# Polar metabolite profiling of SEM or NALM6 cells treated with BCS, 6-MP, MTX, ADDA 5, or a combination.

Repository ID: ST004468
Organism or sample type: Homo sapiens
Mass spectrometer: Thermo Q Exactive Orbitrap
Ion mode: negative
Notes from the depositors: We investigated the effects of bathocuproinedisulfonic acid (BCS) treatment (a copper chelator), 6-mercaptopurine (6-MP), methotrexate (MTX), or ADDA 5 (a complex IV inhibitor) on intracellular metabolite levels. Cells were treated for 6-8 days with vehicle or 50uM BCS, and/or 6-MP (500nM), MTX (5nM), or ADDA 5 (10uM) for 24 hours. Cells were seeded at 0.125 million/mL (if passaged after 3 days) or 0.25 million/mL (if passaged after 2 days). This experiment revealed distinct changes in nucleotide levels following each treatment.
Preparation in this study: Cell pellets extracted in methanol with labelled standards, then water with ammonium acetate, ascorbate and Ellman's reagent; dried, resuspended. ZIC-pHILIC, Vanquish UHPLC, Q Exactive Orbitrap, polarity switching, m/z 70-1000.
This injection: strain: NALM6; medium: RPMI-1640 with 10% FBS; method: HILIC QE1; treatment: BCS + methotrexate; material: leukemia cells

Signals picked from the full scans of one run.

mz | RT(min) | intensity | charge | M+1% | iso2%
133.014 | 11.86 | 4.5e5 | - | - | -
229.977 | 11.86 | 4.3e5 | - | - | -
127.999 | 11.86 | 3.7e5 | - | - | -
304.079 | 11.89 | 5.3e6 | 1 | 11 | 2
128.035 | 11.89 | 4.5e6 | - | - | -
306.986 | 11.89 | 3.8e6 | 1 | 14 | 9
169.992 | 11.89 | 2.7e6 | - | - | -
138.020 | 11.89 | 2.4e6 | - | - | -
127.004 | 11.89 | 2.4e6 | - | - | -
458.903 | 11.89 | 2.1e6 | 1 | 16 | 45
286.069 | 11.89 | 2.1e6 | 1 | 11 | -
136.994 | 11.89 | 2.0e6 | - | - | -
182.010 | 11.89 | 1.9e6 | 1 | 10 | -
382.966 | 11.89 | 1.8e6 | 1 | 11 | 9
338.989 | 11.89 | 1.7e6 | - | - | -
138.986 | 11.89 | 1.4e6 | - | - | -
257.982 | 11.89 | 1.3e6 | 1 | 12 | 9
165.040 | 11.89 | 1.3e6 | - | - | -
335.017 | 11.89 | 1.2e6 | 1 | 14 | 9
136.040 | 11.89 | 1.0e6 | - | - | -
125.995 | 11.89 | 1.0e6 | - | - | -
364.991 | 11.89 | 9.5e5 | 1 | 19 | 14
319.031 | 11.89 | 8.5e5 | 1 | 14 | -
122.025 | 11.89 | 8.4e5 | - | - | -
461.058 | 11.89 | 7.9e5 | 1 | 19 | -
172.025 | 11.89 | 7.7e5 | - | - | -
335.063 | 11.89 | 7.4e5 | - | - | -
172.958 | 11.89 | 7.2e5 | - | - | -
366.971 | 11.89 | 7.1e5 | - | - | -
168.984 | 11.89 | 6.9e5 | - | - | -
255.233 | 11.89 | 6.2e5 | 1 | 12 | -
270.992 | 11.89 | 5.5e5 | 1 | 15 | -
134.047 | 11.89 | 5.3e5 | - | - | -
337.042 | 11.89 | 5.1e5 | - | - | -
123.009 | 11.89 | 5.0e5 | - | - | -
185.987 | 11.89 | 4.8e5 | - | - | -
137.036 | 11.89 | 4.8e5 | - | - | -
219.969 | 11.89 | 4.7e5 | - | - | -
259.985 | 11.89 | 4.5e5 | - | - | -
107.991 | 11.89 | 4.4e5 | - | - | -
339.057 | 11.89 | 4.3e5 | 1 | 18 | -
197.003 | 11.89 | 3.9e5 | - | - | -
293.176 | 11.89 | 3.9e5 | 1 | 18 | -
388.946 | 11.89 | 3.9e5 | - | - | -
381.049 | 11.89 | 3.9e5 | 1 | 9 | -
363.038 | 11.89 | 3.8e5 | - | - | -
502.879 | 11.89 | 3.6e5 | 1 | 14 | 94
154.947 | 11.89 | 3.4e5 | - | - | -
154.004 | 12.00 | 4.9e5 | - | - | -
161.009 | 12.00 | 4.6e5 | - | - | -
197.997 | 12.00 | 3.6e5 | - | - | -
129.020 | 12.03 | 4.3e6 | 1 | 5 | -
147.030 | 12.03 | 3.8e6 | 1 | 6 | -
88.988 | 12.03 | 3.4e6 | 1 | 2 | -
111.009 | 12.03 | 2.2e6 | 1 | 5 | -
101.025 | 12.03 | 2.2e6 | 1 | 5 | -
216.015 | 12.03 | 2.0e6 | 1 | 7 | -
80.965 | 12.03 | 1.7e6 | - | - | -
99.009 | 12.03 | 1.6e6 | 1 | 4 | -
89.025 | 12.03 | 1.3e6 | - | - | -
117.019 | 12.03 | 1.3e6 | - | - | -
75.009 | 12.03 | 1.1e6 | - | - | -
87.009 | 12.03 | 1.1e6 | - | - | -
88.004 | 12.03 | 1.1e6 | - | - | -
129.031 | 12.03 | 9.4e5 | - | - | -
110.025 | 12.03 | 9.3e5 | - | - | -
166.015 | 12.03 | 8.3e5 | 1 | 13 | -
315.995 | 12.03 | 6.4e5 | - | - | -
76.970 | 12.03 | 5.9e5 | - | - | -
74.025 | 12.03 | 5.1e5 | - | - | -
153.991 | 12.03 | 4.8e5 | - | - | -
86.025 | 12.03 | 4.7e5 | - | - | -
83.025 | 12.03 | 4.4e5 | - | - | -
95.980 | 12.03 | 4.4e5 | - | - | -
83.014 | 12.03 | 4.3e5 | - | - | -
85.030 | 12.03 | 4.0e5 | - | - | -
98.025 | 12.03 | 3.9e5 | - | - | -
85.005 | 12.03 | 3.9e5 | - | - | -
96.978 | 12.03 | 3.6e5 | - | - | -
116.979 | 12.03 | 3.4e5 | - | - | -
154.014 | 12.05 | 5.4e6 | - | - | -
306.986 | 12.05 | 1.7e6 | - | - | -
335.017 | 12.05 | 6.9e5 | - | - | -
109.041 | 12.05 | 3.6e5 | - | - | -
315.995 | 12.19 | 1.3e6 | 1 | 8 | -
101.025 | 12.19 | 1.1e6 | - | - | -
257.982 | 12.22 | 4.5e5 | - | - | -
128.035 | 12.30 | 3.1e6 | - | - | -
306.986 | 12.33 | 1.5e6 | - | - | -
335.017 | 12.33 | 7.1e5 | - | - | -
396.961 | 12.33 | 5.5e5 | - | - | -
337.042 | 12.33 | 4.7e5 | - | - | -
141.019 | 12.33 | 4.6e5 | - | - | -
255.233 | 12.33 | 3.8e5 | 1 | 22 | -
362.045 | 12.33 | 3.5e5 | 1 | 19 | -
394.966 | 12.38 | 6.9e6 | 1 | 16 | -
361.042 | 12.38 | 2.5e6 | - | - | -
306.986 | 12.38 | 1.4e6 | 1 | 12 | -
521.984 | 12.38 | 9.9e5 | 1 | 13 | -
335.017 | 12.38 | 7.6e5 | 1 | 17 | -
